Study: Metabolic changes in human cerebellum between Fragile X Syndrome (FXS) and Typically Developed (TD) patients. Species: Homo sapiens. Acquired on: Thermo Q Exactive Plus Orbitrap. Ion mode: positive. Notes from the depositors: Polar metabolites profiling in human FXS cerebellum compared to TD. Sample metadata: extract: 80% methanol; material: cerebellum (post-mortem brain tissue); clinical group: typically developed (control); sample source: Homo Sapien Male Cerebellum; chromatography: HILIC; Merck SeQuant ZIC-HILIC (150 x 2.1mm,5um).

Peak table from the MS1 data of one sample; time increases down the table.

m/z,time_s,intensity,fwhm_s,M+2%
180.088,237,4.1e4,16,-
149.060,237,3.1e4,57,-
536.165,237,2.7e4,51,-
150.091,237,2.3e4,16,-
193.095,237,2.2e4,22,-
225.123,237,2.0e4,19,-
312.130,239,1.3e5,19,-
188.071,239,8.0e4,12,-
74.098,240,1.1e5,10,-
113.104,240,3.3e4,38,-
113.035,240,2.6e4,7,-
760.220,240,1.8e4,9,-
221.096,242,3.1e4,29,-
171.185,242,2.4e4,25,-
403.299,242,2.1e4,6,-
150.113,243,1.0e5,25,-
95.086,243,2.9e4,37,-
223.119,243,2.3e4,18,-
400.378,243,2.0e4,13,-
123.079,243,1.9e4,31,-
216.159,243,1.9e4,19,-
74.099,245,4.3e4,22,-
162.058,245,2.0e4,10,-
84.064,245,1.9e4,13,-
212.091,246,1.3e5,9,-
252.048,246,3.6e4,42,-
195.088,246,2.4e4,12,-
158.992,246,2.4e4,19,-
185.184,246,1.7e4,28,-
269.161,248,1.1e5,31,-
236.091,248,6.1e4,13,-
134.081,248,3.6e4,16,-
344.227,248,2.2e4,34,-
200.165,248,2.0e4,9,-
289.033,249,4.4e4,10,-
283.165,249,2.0e4,18,-
276.180,251,4.1e4,25,-
520.313,251,3.1e4,42,-
156.158,251,2.5e4,15,-
280.129,251,2.5e4,16,-
